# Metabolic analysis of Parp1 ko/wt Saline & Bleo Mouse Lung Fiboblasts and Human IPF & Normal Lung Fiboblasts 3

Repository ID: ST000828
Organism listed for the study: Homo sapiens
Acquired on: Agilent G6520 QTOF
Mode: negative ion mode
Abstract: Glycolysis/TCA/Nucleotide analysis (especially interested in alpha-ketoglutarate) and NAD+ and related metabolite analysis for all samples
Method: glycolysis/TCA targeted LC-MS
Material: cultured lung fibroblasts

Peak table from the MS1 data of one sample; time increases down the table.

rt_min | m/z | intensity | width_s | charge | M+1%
23.82 | 177.042 | 6.8e2 | 13 | - | -
23.82 | 121.033 | 5.4e2 | 13 | - | -
23.83 | 284.266 | 7.7e2 | 27 | - | -
23.83 | 255.822 | 7.7e2 | 49 | - | -
23.85 | 1005.966 | 8.1e2 | 29 | - | -
23.85 | 209.071 | 6.8e2 | 6 | - | -
23.85 | 199.169 | 4.8e2 | 15 | - | -
23.87 | 248.045 | 9.0e2 | 19 | - | -
23.87 | 487.283 | 7.8e2 | 50 | - | -
23.87 | 693.975 | 5.2e2 | 5 | - | -
23.87 | 866.003 | 4.9e2 | 22 | - | -
23.90 | 197.807 | 7.1e2 | 29 | - | -
23.90 | 212.927 | 6.7e2 | 51 | - | -
23.91 | 257.817 | 8.6e2 | 56 | - | -
23.93 | 193.055 | 9.9e2 | 8 | - | -
23.93 | 214.913 | 7.4e2 | 10 | - | -
23.93 | 271.081 | 5.7e2 | 11 | - | -
23.93 | 1063.018 | 5.6e2 | 12 | - | -
23.93 | 276.930 | 4.9e2 | 13 | - | -
23.95 | 196.904 | 5.3e2 | 33 | - | -
23.96 | 983.998 | 1.0e3 | 16 | - | -
23.96 | 219.845 | 5.4e2 | 31 | - | -
23.96 | 909.054 | 5.2e2 | 70 | - | -
23.98 | 257.919 | 8.0e2 | 5 | - | -
23.98 | 115.076 | 8.0e2 | 43 | - | -
24.00 | 1063.022 | 9.3e2 | 92 | - | -
24.00 | 1007.993 | 7.0e2 | 46 | - | -
24.00 | 325.013 | 6.5e2 | 10 | - | -
24.00 | 223.019 | 6.3e2 | 24 | - | -
24.00 | 940.001 | 5.3e2 | 9 | - | -
24.03 | 195.035 | 5.1e2 | 8 | - | -
24.03 | 121.030 | 4.8e2 | 7 | - | -
24.10 | 959.973 | 9.6e2 | 16 | - | -
24.11 | 372.967 | 6.3e2 | 39 | - | -
24.11 | 270.940 | 6.2e2 | 5 | - | -
24.13 | 983.997 | 9.6e2 | 6 | - | -
24.13 | 272.884 | 7.7e2 | 35 | - | -
24.13 | 725.532 | 4.9e2 | 26 | - | -
24.15 | 171.136 | 8.0e2 | 25 | - | -
24.15 | 335.901 | 5.1e2 | 9 | - | -
24.16 | 856.979 | 8.9e2 | 29 | - | -
24.16 | 259.917 | 5.4e2 | 7 | - | -
24.18 | 177.041 | 7.3e2 | 11 | - | -
24.18 | 171.102 | 6.7e2 | 14 | - | -
24.18 | 241.214 | 5.8e2 | 12 | - | -
24.21 | 248.042 | 9.4e2 | 40 | - | -
24.23 | 984.013 | 1.1e3 | 23 | - | -
24.23 | 755.983 | 9.4e2 | 124 | - | -
24.25 | 186.973 | 5.8e2 | 39 | - | -
24.26 | 728.997 | 5.1e2 | 23 | - | -
24.28 | 255.823 | 6.7e2 | 13 | - | -
24.30 | 299.005 | 6.7e2 | 8 | - | -
24.30 | 173.073 | 5.3e2 | 8 | - | -
24.30 | 276.926 | 4.9e2 | 14 | - | -
24.31 | 263.052 | 6.9e2 | 9 | - | -
24.31 | 270.939 | 6.1e2 | 9 | - | -
24.33 | 211.067 | 6.7e2 | 5 | - | -
24.33 | 135.893 | 5.2e2 | 40 | - | -
24.35 | 487.289 | 7.1e2 | 24 | - | -
24.35 | 325.018 | 6.3e2 | 15 | - | -
24.36 | 143.107 | 8.2e2 | 29 | - | -
24.36 | 272.881 | 7.1e2 | 8 | - | -
24.38 | 241.218 | 5.6e2 | 23 | - | -
24.40 | 253.018 | 5.3e2 | 32 | - | -
24.40 | 209.062 | 5.2e2 | 10 | - | -
24.41 | 197.808 | 6.3e2 | 40 | - | -
24.41 | 223.017 | 5.2e2 | 11 | - | -
24.41 | 174.055 | 5.0e2 | 5 | - | -
24.43 | 233.921 | 1.1e3 | 11 | - | -
24.43 | 311.905 | 4.8e2 | 22 | - | -
24.45 | 192.957 | 5.9e2 | 65 | - | -
24.46 | 195.036 | 5.5e2 | 20 | - | -
24.46 | 366.887 | 5.4e2 | 8 | - | -
24.48 | 884.002 | 4.8e2 | 18 | - | -
24.50 | 211.933 | 5.5e2 | 14 | - | -
24.50 | 227.203 | 4.9e2 | 13 | - | -
24.51 | 364.888 | 9.6e2 | 120 | - | -
24.51 | 335.902 | 5.2e2 | 14 | - | -
24.53 | 339.027 | 5.5e2 | 23 | - | -
24.56 | 256.234 | 9.8e2 | 17 | - | -
24.56 | 272.881 | 7.9e2 | 21 | - | -
24.58 | 827.992 | 9.0e2 | 8 | - | -
24.58 | 1177.236 | 7.3e2 | 17 | - | -
24.58 | 581.958 | 7.3e2 | 14 | - | -
24.58 | 487.282 | 6.6e2 | 25 | - | -
24.58 | 186.970 | 6.3e2 | 7 | - | -
24.58 | 305.021 | 6.1e2 | 7 | - | -
24.58 | 939.998 | 5.6e2 | 24 | - | -
24.58 | 195.031 | 5.5e2 | 10 | - | -
24.59 | 143.106 | 6.4e2 | 22 | - | -
24.59 | 173.079 | 5.0e2 | 11 | - | -
24.61 | 257.924 | 8.4e2 | 41 | - | -
24.61 | 255.825 | 6.1e2 | 5 | - | -
24.61 | 195.811 | 5.0e2 | 18 | - | -
24.63 | 325.015 | 7.1e2 | 69 | - | -
24.63 | 115.074 | 6.9e2 | 19 | - | -
24.66 | 186.974 | 5.5e2 | 13 | - | -
24.68 | 1005.970 | 8.8e2 | 94 | - | -
24.68 | 112.986 | 6.6e2 | 7 | - | -
24.68 | 866.006 | 5.4e2 | 29 | - | -
24.69 | 248.045 | 8.6e2 | 19 | - | -
24.69 | 272.886 | 8.2e2 | 20 | - | -
24.69 | 94.981 | 5.1e2 | 7 | - | -
24.74 | 314.906 | 6.3e2 | 24 | - | -
24.74 | 299.005 | 6.3e2 | 17 | - | -
24.76 | 209.066 | 6.2e2 | 17 | - | -
24.79 | 171.102 | 7.4e2 | 24 | - | -
24.79 | 287.909 | 6.4e2 | 38 | - | -
24.79 | 329.921 | 5.3e2 | 12 | - | -
24.81 | 909.045 | 5.6e2 | 9 | - | -
24.84 | 325.019 | 6.1e2 | 9 | - | -
24.84 | 195.031 | 5.6e2 | 7 | - | -
24.86 | 186.972 | 7.4e2 | 41 | - | -
24.86 | 257.815 | 5.6e2 | 10 | - | -
24.86 | 129.090 | 5.4e2 | 19 | - | -
24.88 | 255.821 | 6.9e2 | 36 | - | -
24.89 | 171.101 | 8.0e2 | 68 | - | -
24.89 | 173.075 | 7.0e2 | 27 | - | -
24.89 | 195.035 | 6.4e2 | 9 | - | -
24.89 | 212.927 | 4.8e2 | 15 | - | -
24.91 | 130.087 | 5.2e2 | 25 | - | -
24.91 | 470.255 | 5.2e2 | 36 | - | -
24.91 | 241.214 | 5.1e2 | 28 | - | -
24.93 | 274.048 | 7.5e2 | 15 | - | -
24.93 | 121.033 | 5.4e2 | 5 | - | -
24.93 | 293.891 | 4.9e2 | 13 | - | -
24.93 | 235.179 | 4.8e2 | 6 | - | -
24.94 | 156.944 | 1.1e3 | 31 | - | -
24.94 | 856.978 | 8.4e2 | 33 | - | -
24.94 | 272.883 | 6.6e2 | 6 | - | -
24.94 | 197.809 | 6.1e2 | 23 | - | -
24.96 | 332.913 | 6.8e2 | 39 | - | -
24.96 | 223.019 | 6.7e2 | 8 | - | -
24.96 | 728.993 | 5.7e2 | 12 | - | -
24.98 | 299.009 | 6.0e2 | 8 | - | -
24.99 | 263.049 | 6.2e2 | 9 | - | -
25.01 | 487.285 | 6.8e2 | 51 | - | -
25.03 | 197.042 | 9.1e2 | 18 | - | -
25.03 | 272.881 | 7.1e2 | 8 | - | -
25.03 | 982.397 | 5.2e2 | 11 | - | -
25.04 | 940.003 | 6.3e2 | 9 | - | -
25.04 | 287.910 | 5.3e2 | 13 | - | -
25.06 | 305.021 | 8.5e2 | 14 | - | -
25.08 | 978.976 | 7.3e2 | 20 | - | -
25.08 | 1177.233 | 5.0e2 | 8 | - | -
25.09 | 257.819 | 7.3e2 | 26 | - | -
25.11 | 1080.008 | 6.9e2 | 58 | - | -
25.12 | 281.248 | 7.6e2 | 13 | - | -
25.12 | 263.053 | 6.9e2 | 36 | - | -
25.12 | 209.068 | 5.8e2 | 15 | - | -
25.12 | 259.919 | 5.6e2 | 38 | - | -
25.12 | 219.845 | 5.2e2 | 12 | - | -
25.12 | 121.033 | 4.9e2 | 11 | - | -
25.14 | 176.893 | 5.6e2 | 6 | - | -
25.16 | 330.919 | 1.0e3 | 9 | - | -
25.16 | 208.070 | 1.0e3 | 129 | - | -
25.16 | 171.136 | 7.5e2 | 19 | - | -
25.16 | 162.837 | 4.8e2 | 24 | - | -
25.17 | 227.201 | 7.3e2 | 18 | - | -
25.17 | 299.005 | 5.8e2 | 20 | - | -
25.22 | 284.266 | 9.9e2 | 14 | - | -
25.22 | 241.218 | 5.2e2 | 16 | - | -
25.24 | 314.905 | 6.6e2 | 16 | - | -
25.24 | 143.106 | 6.1e2 | 31 | - | -
25.24 | 257.923 | 5.3e2 | 5 | - | -
25.24 | 1032.010 | 5.3e2 | 21 | - | -
25.24 | 209.065 | 5.0e2 | 7 | - | -
25.26 | 311.907 | 5.0e2 | 7 | - | -
25.29 | 112.985 | 5.4e2 | 17 | - | -
25.29 | 195.032 | 5.4e2 | 4 | - | -
25.31 | 255.827 | 4.9e2 | 8 | - | -
25.32 | 305.019 | 6.7e2 | 6 | - | -
25.32 | 115.075 | 6.2e2 | 30 | - | -
25.32 | 1177.234 | 5.9e2 | 7 | - | -
25.34 | 984.011 | 1.0e3 | 13 | - | -
25.34 | 978.977 | 6.7e2 | 23 | - | -
25.34 | 581.956 | 6.1e2 | 80 | - | -
25.36 | 116.927 | 6.0e2 | 13 | - | -
25.37 | 196.902 | 5.2e2 | 68 | - | -
25.37 | 257.816 | 5.0e2 | 12 | - | -
25.39 | 116.971 | 7.9e2 | 16 | - | -
25.41 | 214.912 | 5.7e2 | 35 | - | -
25.41 | 94.981 | 5.6e2 | 8 | - | -
25.42 | 272.883 | 8.5e2 | 39 | - | -
25.42 | 173.077 | 5.6e2 | 9 | - | -
25.44 | 263.054 | 8.8e2 | 23 | - | -
25.46 | 310.900 | 1.0e3 | 35 | - | -
25.47 | 211.932 | 5.8e2 | 42 | - | -
25.49 | 137.934 | 4.9e2 | 21 | - | -
25.51 | 257.924 | 7.1e2 | 7 | - | -
25.51 | 121.030 | 6.8e2 | 24 | - | -
25.59 | 1080.003 | 7.7e2 | 21 | - | -
25.59 | 186.974 | 6.7e2 | 8 | - | -
25.59 | 314.906 | 6.6e2 | 8 | - | -
25.59 | 755.988 | 6.3e2 | 7 | - | -
25.59 | 253.020 | 5.5e2 | 22 | - | -
25.61 | 325.018 | 7.2e2 | 21 | - | -
25.62 | 177.043 | 6.2e2 | 7 | - | -
25.62 | 286.099 | 5.3e2 | 10 | - | -
25.64 | 241.216 | 6.3e2 | 27 | - | -
25.66 | 209.066 | 6.0e2 | 38 | - | -
25.66 | 197.806 | 5.9e2 | 29 | - | -
25.66 | 227.202 | 5.8e2 | 23 | - | -
25.66 | 311.908 | 4.9e2 | 7 | - | -
25.69 | 116.928 | 6.6e2 | 15 | - | -
25.69 | 257.926 | 6.0e2 | 36 | - | -
25.69 | 173.077 | 5.5e2 | 52 | - | -
25.70 | 856.977 | 6.7e2 | 18 | - | -
25.70 | 305.022 | 5.6e2 | 24 | - | -
25.72 | 192.955 | 5.7e2 | 11 | - | -
25.72 | 255.822 | 5.6e2 | 22 | - | -
25.72 | 195.904 | 5.1e2 | 10 | - | -
25.74 | 177.038 | 6.3e2 | 7 | - | -
25.75 | 274.055 | 5.7e2 | 9 | - | -
25.75 | 276.934 | 5.3e2 | 24 | - | -
25.77 | 259.920 | 5.6e2 | 13 | - | -
25.77 | 285.043 | 5.1e2 | 10 | - | -
25.79 | 112.985 | 6.0e2 | 11 | - | -
25.80 | 287.911 | 7.9e2 | 32 | - | -
25.80 | 223.020 | 6.4e2 | 25 | - | -
25.80 | 709.936 | 6.3e2 | 26 | - | -
25.80 | 311.905 | 5.3e2 | 12 | - | -
25.80 | 195.809 | 5.1e2 | 10 | - | -
25.82 | 332.916 | 7.2e2 | 23 | - | -
25.89 | 209.935 | 9.3e2 | 9 | - | -
25.89 | 272.886 | 8.4e2 | 15 | - | -
25.89 | 274.051 | 5.5e2 | 14 | - | -
25.89 | 177.038 | 5.4e2 | 4 | - | -
25.90 | 256.235 | 9.5e2 | 77 | - | -
25.90 | 253.019 | 5.3e2 | 9 | - | -
25.92 | 487.285 | 7.6e2 | 33 | - | -
25.92 | 856.981 | 6.6e2 | 35 | - | -
25.94 | 1080.004 | 5.5e2 | 8 | - | -
25.95 | 272.881 | 6.4e2 | 4 | - | -
25.95 | 116.931 | 5.9e2 | 9 | - | -
25.97 | 263.057 | 8.9e2 | 12 | - | -
25.99 | 116.927 | 5.3e2 | 14 | - | -
26.00 | 171.103 | 6.9e2 | 5 | - | -
26.00 | 325.013 | 5.8e2 | 19 | - | -
26.02 | 208.073 | 7.5e2 | 13 | - | -
26.02 | 314.905 | 5.8e2 | 13 | - | -
26.02 | 470.254 | 5.4e2 | 13 | - | -
26.09 | 121.034 | 6.4e2 | 20 | - | -
26.09 | 241.217 | 5.6e2 | 14 | - | -
26.09 | 112.986 | 5.1e2 | 15 | - | -
26.10 | 1063.022 | 8.0e2 | 38 | - | -
26.10 | 882.024 | 8.0e2 | 69 | - | -
26.10 | 263.054 | 8.0e2 | 15 | - | -
26.12 | 325.020 | 6.7e2 | 8 | - | -
26.14 | 255.821 | 6.4e2 | 28 | - | -
26.14 | 352.858 | 5.4e2 | 10 | - | -
26.15 | 211.929 | 6.4e2 | 5 | - | -
26.15 | 332.917 | 6.1e2 | 5 | - | -
26.17 | 272.884 | 8.7e2 | 29 | - | -
26.17 | 196.903 | 5.3e2 | 26 | - | -
26.20 | 121.030 | 5.3e2 | 15 | - | -
26.22 | 1080.014 | 7.0e2 | 26 | - | -
26.24 | 984.000 | 1.0e3 | 34 | - | -
26.24 | 312.907 | 9.1e2 | 9 | - | -
26.24 | 248.973 | 8.2e2 | 6 | - | -
26.24 | 305.021 | 5.2e2 | 17 | - | -
26.25 | 325.017 | 6.4e2 | 11 | - | -
26.27 | 272.880 | 6.9e2 | 7 | - | -
26.28 | 257.821 | 6.4e2 | 11 | - | -
26.28 | 209.067 | 6.0e2 | 6 | - | -
26.28 | 195.906 | 5.0e2 | 35 | - | -
26.30 | 192.957 | 5.3e2 | 30 | - | -
26.32 | 909.052 | 5.6e2 | 26 | - | -
26.32 | 709.945 | 5.4e2 | 4 | - | -
26.32 | 257.922 | 5.3e2 | 22 | - | -
26.33 | 263.052 | 7.4e2 | 32 | - | -
26.33 | 487.283 | 7.3e2 | 13 | - | -
26.35 | 982.309 | 8.8e2 | 12 | - | -
26.35 | 1080.007 | 7.2e2 | 41 | - | -
26.37 | 364.887 | 8.5e2 | 68 | - | -
26.37 | 866.004 | 6.5e2 | 37 | - | -
26.37 | 314.906 | 5.5e2 | 13 | - | -
26.37 | 978.972 | 5.3e2 | 17 | - | -
26.43 | 1005.968 | 7.8e2 | 62 | - | -
26.43 | 336.893 | 7.2e2 | 9 | - | -
26.43 | 339.031 | 5.1e2 | 16 | - | -
26.43 | 94.979 | 4.9e2 | 25 | - | -
26.45 | 193.052 | 1.0e3 | 25 | - | -
26.45 | 515.274 | 5.2e2 | 6 | - | -
26.52 | 856.978 | 6.0e2 | 31 | - | -
26.53 | 312.903 | 8.2e2 | 6 | - | -
26.53 | 173.079 | 6.0e2 | 7 | - | -
26.55 | 253.018 | 5.2e2 | 11 | - | -
26.57 | 284.267 | 7.6e2 | 23 | - | -
26.57 | 271.085 | 6.2e2 | 19 | - | -
26.62 | 162.838 | 6.2e2 | 20 | - | -
26.63 | 199.806 | 6.6e2 | 18 | - | -
26.63 | 160.842 | 6.5e2 | 26 | - | -
26.63 | 195.032 | 6.0e2 | 33 | - | -
26.63 | 223.020 | 5.9e2 | 12 | - | -
26.63 | 211.930 | 5.5e2 | 32 | - | -
26.65 | 214.912 | 4.9e2 | 17 | - | -
26.67 | 423.091 | 5.7e2 | 40 | - | -
26.68 | 259.817 | 6.8e2 | 27 | - | -
26.68 | 472.251 | 5.3e2 | 13 | - | -
26.68 | 253.022 | 5.1e2 | 10 | - | -
26.68 | 211.063 | 4.8e2 | 23 | - | -
26.70 | 219.844 | 1.0e3 | 36 | - | -
26.70 | 186.972 | 8.6e2 | 25 | - | -
26.70 | 1198.390 | 5.3e2 | 7 | - | -
26.70 | 909.053 | 5.1e2 | 70 | - | -
26.72 | 119.136 | 1.1e3 | 8 | - | -
26.72 | 285.048 | 8.2e2 | 21 | - | -
26.72 | 339.032 | 7.5e2 | 14 | - | -
26.72 | 513.300 | 5.4e2 | 13 | - | -
26.73 | 364.888 | 8.9e2 | 20 | - | -
26.75 | 195.810 | 1.0e3 | 29 | - | -
26.75 | 143.109 | 6.5e2 | 11 | - | -
26.75 | 297.822 | 6.0e2 | 28 | - | -
26.77 | 195.029 | 5.9e2 | 7 | - | -
26.78 | 192.068 | 6.2e2 | 37 | - | -
26.78 | 488.277 | 5.6e2 | 13 | - | -
26.80 | 310.900 | 1.1e3 | 34 | - | -
26.80 | 661.370 | 9.9e2 | 62 | - | -
26.80 | 1008.012 | 6.2e2 | 9 | - | -
26.80 | 253.017 | 5.5e2 | 17 | - | -
26.80 | 994.024 | 4.9e2 | 19 | - | -
26.82 | 1177.243 | 5.1e2 | 16 | - | -
26.82 | 261.128 | 5.0e2 | 11 | - | -
26.82 | 856.984 | 4.8e2 | 9 | - | -
26.83 | 515.283 | 7.5e2 | 9 | - | -
26.85 | 325.017 | 8.0e2 | 17 | - | -
26.85 | 330.914 | 7.5e2 | 6 | - | -
26.85 | 221.843 | 7.3e2 | 26 | - | -
26.85 | 171.136 | 7.3e2 | 25 | - | -
26.85 | 143.105 | 6.9e2 | 16 | - | -
26.85 | 174.057 | 6.9e2 | 33 | - | -
26.85 | 199.803 | 6.4e2 | 7 | - | -
26.85 | 209.067 | 6.4e2 | 31 | - | -
26.87 | 1063.028 | 8.0e2 | 7 | - | -
26.87 | 195.035 | 6.0e2 | 14 | - | -
26.88 | 444.237 | 8.7e2 | 47 | - | -
26.88 | 416.267 | 6.7e2 | 34 | - | -
26.88 | 121.031 | 6.0e2 | 7 | - | -
26.90 | 513.295 | 8.6e2 | 14 | - | -
26.90 | 529.291 | 6.2e2 | 17 | - | -
26.91 | 581.956 | 7.4e2 | 33 | - | -
26.91 | 299.005 | 6.4e2 | 61 | - | -
26.91 | 196.904 | 5.4e2 | 9 | - | -
26.91 | 607.375 | 4.9e2 | 13 | - | -
26.93 | 248.043 | 1.1e3 | 48 | - | -
26.93 | 472.245 | 7.6e2 | 40 | - | -
26.93 | 253.021 | 5.5e2 | 8 | - | -
26.93 | 1079.998 | 5.2e2 | 19 | - | -
26.96 | 209.064 | 7.7e2 | 7 | - | -
26.96 | 607.382 | 7.5e2 | 52 | - | -
26.96 | 811.418 | 6.3e2 | 6 | - | -
26.98 | 446.233 | 5.5e2 | 21 | - | -
26.98 | 999.023 | 5.4e2 | 15 | - | -
27.00 | 132.995 | 5.1e2 | 16 | - | -
27.00 | 445.231 | 5.1e2 | 9 | - | -
27.01 | 635.356 | 9.5e2 | 42 | - | -
27.01 | 681.347 | 6.0e2 | 12 | - | -
27.03 | 1046.015 | 9.0e2 | 7 | - | -
27.03 | 192.069 | 8.8e2 | 13 | - | -
27.03 | 581.367 | 6.1e2 | 28 | - | -
27.03 | 305.025 | 5.8e2 | 9 | - | -
27.03 | 130.088 | 5.7e2 | 5 | - | -
27.03 | 486.247 | 4.9e2 | 29 | - | -
27.05 | 663.351 | 8.0e2 | 61 | - | -
27.06 | 494.298 | 5.2e2 | 28 | - | -
27.06 | 309.176 | 4.8e2 | 20 | - | -
27.08 | 513.300 | 8.7e2 | 16 | - | -
27.08 | 121.029 | 7.6e2 | 8 | - | -
27.08 | 1007.986 | 7.6e2 | 18 | - | -
27.08 | 223.019 | 7.0e2 | 8 | - | -
27.08 | 195.027 | 6.6e2 | 11 | - | -
27.08 | 279.233 | 6.1e2 | 14 | - | -
27.11 | 271.228 | 6.0e2 | 8 | - | -
27.11 | 209.071 | 6.0e2 | 5 | - | -
27.11 | 153.868 | 5.2e2 | 19 | - | -
27.11 | 287.908 | 4.9e2 | 15 | - | -
27.13 | 177.039 | 1.0e3 | 35 | - | -
27.13 | 1010.022 | 7.6e2 | 115 | - | -
27.13 | 447.261 | 6.6e2 | 26 | - | -
27.13 | 664.337 | 5.9e2 | 14 | - | -
27.13 | 437.268 | 5.7e2 | 19 | - | -
27.13 | 499.283 | 5.1e2 | 11 | - | -
27.13 | 390.254 | 5.0e2 | 27 | - | -
27.15 | 433.292 | 1.0e3 | 26 | - | -
27.15 | 221.840 | 8.2e2 | 26 | - | -
27.15 | 515.289 | 7.7e2 | 31 | - | -
27.15 | 271.083 | 7.3e2 | 18 | - | -
27.15 | 211.062 | 5.3e2 | 7 | - | -
27.15 | 463.279 | 5.1e2 | 5 | - | -
27.15 | 461.278 | 5.0e2 | 19 | - | -
27.16 | 513.293 | 9.7e2 | 35 | - | -
27.16 | 755.982 | 9.6e2 | 90 | - | -
27.16 | 351.221 | 9.4e2 | 30 | - | -
27.16 | 186.971 | 6.9e2 | 27 | - | -
27.16 | 209.068 | 6.5e2 | 9 | - | -
27.16 | 269.242 | 6.1e2 | 22 | - | -
27.18 | 501.263 | 7.4e2 | 25 | - | -
27.18 | 219.846 | 7.4e2 | 34 | - | -
27.18 | 312.904 | 5.2e2 | 17 | - | -
